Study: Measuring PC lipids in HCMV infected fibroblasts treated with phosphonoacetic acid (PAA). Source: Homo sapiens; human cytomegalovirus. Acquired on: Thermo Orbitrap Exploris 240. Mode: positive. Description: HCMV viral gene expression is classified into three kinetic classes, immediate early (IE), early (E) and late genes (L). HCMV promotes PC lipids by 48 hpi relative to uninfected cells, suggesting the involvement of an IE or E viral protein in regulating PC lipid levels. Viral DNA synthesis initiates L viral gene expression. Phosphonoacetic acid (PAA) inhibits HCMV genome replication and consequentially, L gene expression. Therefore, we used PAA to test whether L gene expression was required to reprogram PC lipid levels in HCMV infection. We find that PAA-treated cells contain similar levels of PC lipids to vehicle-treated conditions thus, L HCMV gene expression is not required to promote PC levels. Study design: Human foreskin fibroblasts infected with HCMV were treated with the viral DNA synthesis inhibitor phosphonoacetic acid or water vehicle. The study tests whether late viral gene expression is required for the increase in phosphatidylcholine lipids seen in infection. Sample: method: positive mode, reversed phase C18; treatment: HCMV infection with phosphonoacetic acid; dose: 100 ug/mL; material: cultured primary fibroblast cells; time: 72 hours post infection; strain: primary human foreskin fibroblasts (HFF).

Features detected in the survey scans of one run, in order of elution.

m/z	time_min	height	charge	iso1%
555.8554	22.12	1.4e5	-	-
665.4190	22.12	1.3e5	1	22
378.9003	22.12	9.2e4	-	-
255.9780	22.12	6.5e4	-	-
663.9022	22.12	6.0e4	-	-
687.4328	22.15	1.3e5	2	56
790.5594	22.15	9.5e4	-	-
665.9213	22.17	1.0e5	-	-
527.9274	22.17	6.6e4	-	-
709.4456	22.18	7.6e4	1	49
323.9654	22.18	7.1e4	-	-
216.1958	22.20	9.6e4	-	-
391.9531	22.23	6.6e4	-	-
230.2114	22.33	8.1e4	-	-
788.6159	22.44	1.6e5	1	49
379.0140	22.44	1.0e5	-	-
760.5852	22.46	5.7e5	1	45
786.6010	22.46	3.1e5	1	52
732.5537	22.46	1.7e5	1	54
758.5697	22.46	1.6e5	1	40
703.5749	22.46	1.2e5	1	46
513.8425	22.65	4.4e5	1	16
471.7957	22.65	1.1e5	-	-
467.8371	22.65	1.1e5	-	-
481.8891	22.65	1.0e5	-	-
485.8114	22.65	1.0e5	-	-
470.8116	22.65	9.9e4	-	-
453.7849	22.65	9.5e4	-	-
511.8472	22.65	7.2e4	-	-
513.8426	22.82	1.5e5	-	-
513.8425	23.29	5.0e5	1	14
467.8370	23.29	2.8e5	1	11
485.8113	23.29	2.4e5	1	12
471.7956	23.29	1.9e5	-	-
453.7848	23.29	1.7e5	-	-
439.8059	23.29	1.4e5	-	-
481.8890	23.29	1.3e5	-	-
470.8115	23.29	1.3e5	-	-
453.8579	23.29	1.2e5	-	-
350.9824	23.29	1.1e5	-	-
